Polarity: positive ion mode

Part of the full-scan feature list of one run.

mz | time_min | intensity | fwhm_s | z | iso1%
413.276 | 17.63 | 3.3e1 | 6 | - | -
629.574 | 17.63 | 2.4e1 | 6 | - | -
301.149 | 17.63 | 1.3e1 | 4 | - | -
1221.758 | 17.64 | 3.2e1 | 8 | - | -
615.561 | 17.64 | 3.1e1 | 6 | - | -
675.671 | 17.64 | 2.9e1 | 6 | - | -
589.552 | 17.64 | 2.7e1 | 3 | - | -
1113.760 | 17.64 | 2.6e1 | 4 | - | -
691.707 | 17.64 | 2.0e1 | 5 | - | -
1038.701 | 17.64 | 1.9e1 | 6 | - | -
666.809 | 17.65 | 4.5e1 | 6 | - | -
431.913 | 17.65 | 2.0e1 | 4 | - | -
1174.685 | 17.65 | 1.9e1 | 5 | - | -
401.937 | 17.66 | 5.6e1 | 12 | - | -
537.918 | 17.66 | 5.6e1 | 5 | - | -
1074.752 | 17.66 | 4.3e1 | 5 | - | -
551.531 | 17.66 | 3.3e1 | 3 | - | -
689.659 | 17.66 | 2.5e1 | 5 | - | -
541.539 | 17.66 | 2.5e1 | 5 | - | -
946.845 | 17.66 | 1.8e1 | 4 | - | -
766.743 | 17.66 | 1.5e1 | 3 | - | -
658.627 | 17.67 | 3.7e1 | 8 | - | -
1142.726 | 17.67 | 3.2e1 | 4 | - | -
1181.740 | 17.67 | 3.1e1 | 10 | - | -
645.597 | 17.67 | 3.1e1 | 5 | - | -
544.476 | 17.67 | 2.0e1 | 3 | - | -
508.945 | 17.67 | 1.8e1 | 5 | - | -
870.775 | 17.67 | 5.5e1 | 8 | - | -
1022.662 | 17.67 | 4.3e1 | 10 | - | -
633.624 | 17.67 | 3.4e1 | 3 | - | -
1550.655 | 17.67 | 2.6e1 | 7 | - | -
570.594 | 17.67 | 2.6e1 | 4 | - | -
773.809 | 17.67 | 2.5e1 | 13 | - | -
599.533 | 17.67 | 2.5e1 | 4 | - | -
786.812 | 17.67 | 2.5e1 | 3 | - | -
603.410 | 17.67 | 1.5e1 | 4 | - | -
1013.822 | 17.68 | 5.0e1 | 11 | - | -
581.577 | 17.68 | 4.2e1 | 4 | - | -
530.851 | 17.68 | 4.0e1 | 5 | - | -
1222.772 | 17.68 | 3.2e1 | 8 | - | -
716.693 | 17.68 | 3.1e1 | 5 | - | -
1045.760 | 17.68 | 2.8e1 | 9 | - | -
1414.693 | 17.68 | 2.4e1 | 6 | - | -
977.774 | 17.68 | 2.2e1 | 7 | - | -
494.472 | 17.68 | 1.5e1 | 4 | - | -
600.529 | 17.69 | 3.7e1 | 5 | - | -
975.799 | 17.69 | 3.2e1 | 8 | - | -
546.493 | 17.69 | 2.9e1 | 4 | - | -
1482.671 | 17.69 | 2.4e1 | 5 | - | -
1249.741 | 17.69 | 2.2e1 | 7 | - | -
677.690 | 17.69 | 1.8e1 | 3 | - | -
102.093 | 17.69 | 1.6e1 | 8 | - | -
1589.643 | 17.69 | 1.3e1 | 5 | - | -
1314.758 | 17.70 | 5.2e1 | 5 | - | -
666.819 | 17.70 | 5.0e1 | 8 | - | -
540.543 | 17.70 | 4.7e1 | 6 | - | -
690.687 | 17.70 | 4.7e1 | 9 | - | -
589.532 | 17.70 | 3.9e1 | 2 | - | -
526.525 | 17.70 | 3.6e1 | 3 | - | -
597.602 | 17.70 | 3.1e1 | 5 | - | -
977.797 | 17.70 | 3.1e1 | 5 | - | -
1518.698 | 17.70 | 3.0e1 | 5 | - | -
670.616 | 17.70 | 3.0e1 | 5 | - | -
659.627 | 17.70 | 2.6e1 | 8 | - | -
718.732 | 17.70 | 2.6e1 | 5 | - | -
326.876 | 17.70 | 2.4e1 | 5 | - | -
1144.748 | 17.70 | 2.1e1 | 4 | - | -
650.847 | 17.70 | 2.0e1 | 5 | - | -
1754.614 | 17.70 | 1.7e1 | 4 | - | -
916.853 | 17.70 | 1.6e1 | 5 | - | -
482.471 | 17.70 | 1.4e1 | 3 | - | -
1006.746 | 17.71 | 5.0e1 | 6 | - | -
1142.732 | 17.71 | 4.4e1 | 8 | - | -
623.629 | 17.71 | 3.6e1 | 4 | - | -
553.542 | 17.71 | 3.3e1 | 8 | - | -
907.825 | 17.71 | 2.9e1 | 5 | - | -
627.571 | 17.71 | 2.5e1 | 7 | - | -
691.681 | 17.71 | 2.2e1 | 4 | - | -
512.515 | 17.71 | 1.9e1 | 2 | - | -
741.878 | 17.72 | 5.6e1 | 6 | - | -
548.514 | 17.72 | 4.4e1 | 7 | - | -
577.548 | 17.72 | 4.2e1 | 7 | - | -
685.644 | 17.72 | 3.2e1 | 2 | - | -
839.836 | 17.72 | 3.0e1 | 7 | - | -
1421.783 | 17.72 | 3.0e1 | 5 | - | -
1045.745 | 17.72 | 2.3e1 | 5 | - | -
940.807 | 17.72 | 2.2e1 | 6 | - | -
559.492 | 17.72 | 2.2e1 | 3 | - | -
871.779 | 17.72 | 2.0e1 | 3 | - | -
519.473 | 17.72 | 1.6e1 | 4 | - | -
939.760 | 17.72 | 1.4e1 | 4 | - | -
589.547 | 17.72 | 4.3e1 | 2 | - | -
1149.793 | 17.72 | 3.8e1 | 7 | - | -
1217.794 | 17.72 | 3.6e1 | 10 | - | -
561.520 | 17.72 | 3.3e1 | 5 | - | -
1249.713 | 17.72 | 2.8e1 | 4 | - | -
703.863 | 17.72 | 2.6e1 | 9 | - | -
573.514 | 17.72 | 2.4e1 | 7 | - | -
541.559 | 17.72 | 2.3e1 | 4 | - | -
672.859 | 17.72 | 1.3e1 | 3 | - | -
635.624 | 17.73 | 4.5e1 | 3 | - | -
560.519 | 17.73 | 3.7e1 | 8 | - | -
574.527 | 17.73 | 3.7e1 | 4 | - | -
524.509 | 17.73 | 3.6e1 | 6 | - | -
689.669 | 17.73 | 2.9e1 | 6 | - | -
229.141 | 17.73 | 2.8e1 | 4 | - | -
1174.662 | 17.73 | 1.4e1 | 6 | - | -
664.661 | 17.74 | 5.3e1 | 6 | - | -
537.908 | 17.74 | 5.1e1 | 5 | - | -
550.533 | 17.74 | 5.1e1 | 10 | - | -
678.689 | 17.74 | 4.9e1 | 5 | - | -
672.644 | 17.74 | 4.2e1 | 6 | - | -
1278.716 | 17.74 | 3.5e1 | 7 | - | -
586.534 | 17.74 | 3.4e1 | 7 | - | -
705.830 | 17.74 | 2.7e1 | 14 | - | -
732.745 | 17.74 | 2.6e1 | 4 | - | -
626.543 | 17.74 | 2.4e1 | 5 | - | -
818.771 | 17.74 | 2.3e1 | 6 | - | -
569.859 | 17.74 | 1.2e1 | 4 | - | -
605.576 | 17.75 | 4.7e1 | 6 | - | -
658.619 | 17.75 | 4.6e1 | 7 | - | -
1382.733 | 17.75 | 3.3e1 | 6 | - | -
587.530 | 17.75 | 3.2e1 | 7 | - | -
534.504 | 17.75 | 3.2e1 | 6 | - | -
684.642 | 17.75 | 3.1e1 | 7 | - | -
537.518 | 17.75 | 2.8e1 | 3 | - | -
556.573 | 17.75 | 2.6e1 | 7 | - | -
446.886 | 17.75 | 2.1e1 | 6 | - | -
559.485 | 17.75 | 2.1e1 | 6 | - | -
1007.763 | 17.75 | 1.8e1 | 5 | - | -
401.942 | 17.76 | 5.3e1 | 8 | - | -
609.616 | 17.76 | 4.6e1 | 5 | - | -
686.663 | 17.76 | 4.2e1 | 6 | - | -
551.537 | 17.76 | 3.4e1 | 6 | - | -
712.676 | 17.76 | 3.2e1 | 5 | - | -
673.639 | 17.76 | 3.1e1 | 8 | - | -
539.527 | 17.76 | 2.8e1 | 7 | - | -
584.611 | 17.76 | 2.7e1 | 13 | - | -
680.712 | 17.76 | 2.6e1 | 5 | - | -
572.526 | 17.76 | 2.6e1 | 4 | - | -
677.581 | 17.76 | 2.4e1 | 5 | - | -
1317.717 | 17.76 | 2.2e1 | 7 | - | -
567.903 | 17.76 | 2.2e1 | 4 | - | -
528.545 | 17.76 | 2.0e1 | 6 | - | -
721.756 | 17.76 | 1.9e1 | 5 | - | -
630.589 | 17.77 | 5.5e1 | 12 | - | -
588.552 | 17.77 | 4.6e1 | 7 | - | -
524.521 | 17.77 | 4.5e1 | 9 | - | -
688.671 | 17.77 | 4.4e1 | 5 | - | -
704.706 | 17.77 | 4.3e1 | 5 | - | -
1021.639 | 17.77 | 3.9e1 | 4 | - | -
720.731 | 17.77 | 2.9e1 | 5 | - | -
666.687 | 17.78 | 5.3e1 | 4 | - | -
938.768 | 17.78 | 4.8e1 | 8 | - | -
602.559 | 17.78 | 4.8e1 | 6 | - | -
532.483 | 17.78 | 2.8e1 | 14 | - | -
581.579 | 17.78 | 4.7e1 | 4 | - | -
548.519 | 17.78 | 4.6e1 | 2 | - | -
692.683 | 17.78 | 4.5e1 | 4 | - | -
526.529 | 17.78 | 3.6e1 | 2 | - | -
663.663 | 17.78 | 3.5e1 | 3 | - | -
643.600 | 17.78 | 2.3e1 | 3 | - | -
462.852 | 17.78 | 1.7e1 | 3 | - | -
197.978 | 17.78 | 1.5e1 | 4 | - | -
538.535 | 17.79 | 5.2e1 | 13 | - | -
540.549 | 17.79 | 4.4e1 | 5 | - | -
601.537 | 17.79 | 3.4e1 | 9 | - | -
561.509 | 17.79 | 2.9e1 | 3 | - | -
530.835 | 17.79 | 2.8e1 | 3 | - | -
521.488 | 17.79 | 2.0e1 | 5 | - | -
700.666 | 17.80 | 3.6e1 | 7 | - | -
102.508 | 17.83 | 5.0e1 | 3 | - | -
408.792 | 17.83 | 4.5e1 | 3 | - | -
137.966 | 17.83 | 4.5e1 | 4 | - | -
183.966 | 17.83 | 4.2e1 | 5 | - | -
406.793 | 17.83 | 3.9e1 | 4 | - | -
171.991 | 17.83 | 3.7e1 | 2 | - | -
126.966 | 17.83 | 3.8e1 | 4 | - | -
124.959 | 17.83 | 3.3e1 | 3 | - | -
465.795 | 17.83 | 2.7e1 | 4 | - | -
588.652 | 17.83 | 2.3e1 | 3 | - | -
358.813 | 17.84 | 5.5e1 | 5 | - | -
542.667 | 17.84 | 1.1e1 | 4 | - | -
354.830 | 17.85 | 3.8e1 | 2 | - | -
108.962 | 17.85 | 2.2e1 | 8 | - | -
475.714 | 17.85 | 2.0e1 | 3 | - | -
435.725 | 17.85 | 1.4e1 | 6 | - | -
112.962 | 17.86 | 5.0e1 | 4 | - | -
458.740 | 17.86 | 3.8e1 | 4 | - | -
139.469 | 17.86 | 1.9e1 | 5 | - | -
692.574 | 17.86 | 1.5e1 | 4 | - | -
397.749 | 17.87 | 3.2e1 | 4 | - | -
356.831 | 17.87 | 2.7e1 | 4 | - | -
425.762 | 17.88 | 5.3e1 | 4 | - | -
314.818 | 17.88 | 3.3e1 | 3 | - | -
217.862 | 17.88 | 3.0e1 | 4 | - | -
339.818 | 17.88 | 1.8e1 | 5 | - | -
286.886 | 17.88 | 3.3e1 | 4 | - | -
312.811 | 17.88 | 3.2e1 | 3 | - | -
429.739 | 17.88 | 3.1e1 | 4 | - | -
174.959 | 17.88 | 2.7e1 | 4 | - | -
212.882 | 17.88 | 2.4e1 | 3 | - | -
459.740 | 17.88 | 2.4e1 | 3 | - | -
374.789 | 17.88 | 2.2e1 | 4 | - | -
139.926 | 17.88 | 1.2e1 | 3 | - | -
131.931 | 17.89 | 5.4e1 | 4 | - | -
446.711 | 17.89 | 3.3e1 | 6 | - | -
133.931 | 17.89 | 2.7e1 | 4 | - | -
214.890 | 17.89 | 2.2e1 | 4 | - | -
199.983 | 17.91 | 4.1e1 | 3 | - | -
391.791 | 17.91 | 2.7e1 | 2 | - | -
434.713 | 17.91 | 2.5e1 | 6 | - | -
163.989 | 17.91 | 2.3e1 | 6 | - | -
475.728 | 17.91 | 1.8e1 | 3 | - | -
453.784 | 17.92 | 3.6e1 | 3 | - | -
304.887 | 17.92 | 3.2e1 | 11 | - | -
153.004 | 17.92 | 1.7e1 | 9 | - | -
259.886 | 17.93 | 3.9e1 | 4 | - | -
271.892 | 17.93 | 2.5e1 | 4 | - | -
294.857 | 17.93 | 1.6e1 | 6 | - | -
169.979 | 17.94 | 5.2e1 | 11 | - | -
408.787 | 17.94 | 3.8e1 | 4 | - | -
110.519 | 17.94 | 3.5e1 | 8 | - | -
125.968 | 17.94 | 2.8e1 | 4 | - | -
112.959 | 17.94 | 5.1e1 | 13 | - | -
185.920 | 17.94 | 2.4e1 | 9 | - | -
146.976 | 17.94 | 2.4e1 | 11 | - | -
156.973 | 17.95 | 4.3e1 | 6 | - | -
138.997 | 17.95 | 2.0e1 | 5 | - | -
405.793 | 17.95 | 1.8e1 | 4 | - | -
230.884 | 17.95 | 1.5e1 | 4 | - | -
187.962 | 17.96 | 1.7e1 | 8 | - | -
109.019 | 17.96 | 1.6e1 | 11 | - | -
572.682 | 17.96 | 1.4e1 | 5 | - | -
140.998 | 17.96 | 1.3e1 | 5 | - | -
338.845 | 17.97 | 4.4e1 | 5 | - | -
275.892 | 17.97 | 4.3e1 | 4 | - | -
195.917 | 17.97 | 1.8e1 | 2 | - | -
148.471 | 17.97 | 1.5e1 | 12 | - | -
210.925 | 17.98 | 5.2e1 | 8 | - | -
414.744 | 17.98 | 3.9e1 | 4 | - | -
350.866 | 17.98 | 2.6e1 | 8 | - | -
191.928 | 17.98 | 1.6e1 | 3 | - | -
225.900 | 17.98 | 1.3e1 | 8 | - | -
386.829 | 17.99 | 3.6e1 | 7 | - | -
173.952 | 17.99 | 1.6e1 | 3 | - | -
654.640 | 17.99 | 1.2e1 | 5 | - | -
724.590 | 17.99 | 1.1e1 | 3 | - | -
410.774 | 17.99 | 3.0e1 | 5 | - | -
153.947 | 17.99 | 1.3e1 | 6 | - | -
186.420 | 17.99 | 1.3e1 | 6 | - | -
136.458 | 17.99 | 1.0e1 | 3 | - | -
171.993 | 18.00 | 5.7e1 | 9 | - | -
223.908 | 18.00 | 2.3e1 | 6 | - | -
387.830 | 18.00 | 2.0e1 | 5 | - | -
134.475 | 18.00 | 1.7e1 | 12 | - | -
139.994 | 18.00 | 1.7e1 | 4 | - | -
225.895 | 18.00 | 1.2e1 | 10 | - | -
206.433 | 18.00 | 1.2e1 | 9 | - | -
415.747 | 18.01 | 2.1e1 | 5 | - | -
127.458 | 18.01 | 1.9e1 | 11 | - | -
562.657 | 18.01 | 1.5e1 | 4 | - | -
174.954 | 18.01 | 1.5e1 | 6 | - | -
335.879 | 18.01 | 1.3e1 | 5 | - | -
109.023 | 18.01 | 1.1e1 | 5 | - | -
115.965 | 18.02 | 3.2e1 | 5 | - | -
607.648 | 18.02 | 2.5e1 | 6 | - | -
133.971 | 18.02 | 2.3e1 | 11 | - | -
249.389 | 18.02 | 1.8e1 | 9 | - | -
339.833 | 18.02 | 1.4e1 | 3 | - | -
260.899 | 18.02 | 1.0e1 | 3 | - | -
185.964 | 18.03 | 5.3e1 | 5 | - | -
310.848 | 18.03 | 5.2e1 | 18 | - | -
165.449 | 18.03 | 4.5e1 | 16 | - | -
117.937 | 18.04 | 2.7e1 | 6 | - | -
322.344 | 18.04 | 1.4e1 | 7 | - | -
127.455 | 18.04 | 1.2e1 | 8 | - | -
572.686 | 18.05 | 1.3e1 | 3 | - | -
127.964 | 18.05 | 1.2e1 | 6 | - | -
410.774 | 18.05 | 2.9e1 | 7 | - | -
125.471 | 18.05 | 2.5e1 | 11 | - | -
131.971 | 18.05 | 2.2e1 | 6 | - | -
148.475 | 18.05 | 1.1e1 | 8 | - | -
451.786 | 18.06 | 2.0e1 | 8 | - | -
500.769 | 18.06 | 1.3e1 | 5 | - | -
293.849 | 18.07 | 4.7e1 | 10 | - | -
223.913 | 18.07 | 1.9e1 | 4 | - | -
414.747 | 18.08 | 5.0e1 | 5 | - | -
185.960 | 18.08 | 3.9e1 | 11 | - | -
275.892 | 18.09 | 3.1e1 | 4 | - | -
304.894 | 18.09 | 2.5e1 | 5 | - | -
406.783 | 18.09 | 1.0e1 | 5 | - | -
259.889 | 18.10 | 2.6e1 | 6 | - | -
125.468 | 18.10 | 1.7e1 | 5 | - | -
486.779 | 18.10 | 1.5e1 | 5 | - | -
153.000 | 18.10 | 1.0e1 | 5 | - | -
503.753 | 18.10 | 1.8e1 | 7 | - | -
171.992 | 18.11 | 2.9e1 | 7 | - | -
131.930 | 18.11 | 1.2e1 | 6 | - | -
293.845 | 18.12 | 5.1e1 | 8 | - | -
562.666 | 18.12 | 1.4e1 | 5 | - | -
387.825 | 18.12 | 1.3e1 | 5 | - | -
336.871 | 18.13 | 2.0e1 | 2 | - | -
235.946 | 18.13 | 1.4e1 | 4 | - | -
305.871 | 18.14 | 3.7e1 | 6 | - | -
572.674 | 18.15 | 1.2e1 | 4 | - | -
579.646 | 18.15 | 1.1e1 | 4 | - | -
276.897 | 18.16 | 2.3e1 | 5 | - | -
210.930 | 18.16 | 1.9e1 | 5 | - | -
369.740 | 18.16 | 1.7e1 | 4 | - | -
138.972 | 18.17 | 1.4e1 | 4 | - | -
131.928 | 18.17 | 1.1e1 | 3 | - | -
139.023 | 18.17 | 1.0e1 | 8 | - | -
145.933 | 18.18 | 3.9e1 | 13 | - | -
153.946 | 18.18 | 1.8e1 | 3 | - | -
275.895 | 18.19 | 2.0e1 | 3 | - | -
244.872 | 18.19 | 1.8e1 | 4 | - | -
338.844 | 18.20 | 4.8e1 | 9 | - | -
412.758 | 18.20 | 1.3e1 | 4 | - | -
260.874 | 18.21 | 2.2e1 | 5 | - | -
318.796 | 18.21 | 2.0e1 | 6 | - | -
256.896 | 18.21 | 1.9e1 | 7 | - | -
126.965 | 18.21 | 2.1e1 | 6 | - | -
363.790 | 18.22 | 2.7e1 | 6 | - | -
144.933 | 18.22 | 1.9e1 | 6 | - | -
217.861 | 18.23 | 1.3e1 | 5 | - | -
236.949 | 18.23 | 1.3e1 | 3 | - | -
275.886 | 18.24 | 2.6e1 | 6 | - | -
406.793 | 18.25 | 1.3e1 | 4 | - | -
276.892 | 18.26 | 2.0e1 | 6 | - | -
144.980 | 18.26 | 1.1e1 | 4 | - | -
115.967 | 18.27 | 4.0e1 | 18 | - | -
126.970 | 18.27 | 1.6e1 | 6 | - | -
112.958 | 18.27 | 2.3e1 | 11 | - | -
156.971 | 18.27 | 2.0e1 | 9 | - | -
334.869 | 18.28 | 2.7e1 | 5 | - | -
318.796 | 18.28 | 1.2e1 | 5 | - | -
263.867 | 18.29 | 3.5e1 | 11 | - | -
234.947 | 18.29 | 2.6e1 | 4 | - | -
259.891 | 18.29 | 2.5e1 | 7 | - | -
143.963 | 18.30 | 4.9e1 | 16 | - | -
195.914 | 18.32 | 1.2e1 | 5 | - | -
194.928 | 18.32 | 1.1e1 | 5 | - | -
310.849 | 18.32 | 3.1e1 | 6 | - | -
184.983 | 18.32 | 1.9e1 | 4 | - | -
235.874 | 18.32 | 1.6e1 | 6 | - | -
140.960 | 18.32 | 1.4e1 | 4 | - | -
154.969 | 18.33 | 1.9e1 | 3 | - | -
144.937 | 18.33 | 1.3e1 | 4 | - | -
217.866 | 18.34 | 1.2e1 | 4 | - | -
125.964 | 18.34 | 1.1e1 | 3 | - | -
143.959 | 18.36 | 4.8e1 | 6 | - | -
408.786 | 18.36 | 2.3e1 | 7 | - | -
140.998 | 18.36 | 1.2e1 | 2 | - | -
156.966 | 18.36 | 1.2e1 | 3 | - | -
338.843 | 18.37 | 3.5e1 | 9 | - | -
275.895 | 18.37 | 1.6e1 | 5 | - | -
165.447 | 18.37 | 1.6e1 | 4 | - | -
163.942 | 18.37 | 1.3e1 | 8 | - | -
100.931 | 18.38 | 1.2e1 | 3 | - | -
111.969 | 18.38 | 2.6e1 | 13 | - | -
293.848 | 18.38 | 1.9e1 | 9 | - | -
107.955 | 18.38 | 1.1e1 | 3 | - | -
111.025 | 18.39 | 2.0e1 | 4 | - | -
112.962 | 18.39 | 1.6e1 | 6 | - | -
195.915 | 18.41 | 1.5e1 | 4 | - | -
210.929 | 18.41 | 1.2e1 | 2 | - | -
363.793 | 18.42 | 1.3e1 | 4 | - | -
140.962 | 18.42 | 1.2e1 | 5 | - | -
287.891 | 18.43 | 1.6e1 | 2 | - | -
293.853 | 18.46 | 1.9e1 | 6 | - | -
131.969 | 18.47 | 1.0e1 | 10 | - | -
145.930 | 18.48 | 3.6e1 | 10 | - | -
100.936 | 18.49 | 1.8e1 | 7 | - | -
112.957 | 18.50 | 1.5e1 | 4 | - | -
276.902 | 18.51 | 1.2e1 | 5 | - | -
236.938 | 18.51 | 1.2e1 | 6 | - | -
414.747 | 18.52 | 2.3e1 | 4 | - | -
184.992 | 18.52 | 1.2e1 | 5 | - | -
115.966 | 18.53 | 1.6e1 | 9 | - | -
156.965 | 18.53 | 1.4e1 | 9 | - | -
363.796 | 18.54 | 1.6e1 | 6 | - | -
246.867 | 18.55 | 3.4e1 | 4 | - | -
263.870 | 18.57 | 2.1e1 | 4 | - | -
100.932 | 18.58 | 1.6e1 | 11 | - | -
287.891 | 18.58 | 1.2e1 | 5 | - | -
186.957 | 18.59 | 4.2e1 | 23 | - | -
246.870 | 18.59 | 2.8e1 | 6 | - | -
338.840 | 18.60 | 2.0e1 | 4 | - | -
241.886 | 18.61 | 1.7e1 | 10 | - | -
117.937 | 18.63 | 4.6e1 | 26 | - | -
235.872 | 18.63 | 1.6e1 | 6 | - | -
193.921 | 18.65 | 3.1e1 | 13 | - | -
111.024 | 18.65 | 1.2e1 | 4 | - | -
145.933 | 18.66 | 3.4e1 | 7 | - | -
137.968 | 18.70 | 1.2e1 | 3 | - | -
156.968 | 18.70 | 1.0e1 | 6 | - | -
414.742 | 18.71 | 1.6e1 | 8 | - | -
115.968 | 18.72 | 1.2e1 | 7 | - | -
193.923 | 18.75 | 1.9e1 | 7 | - | -
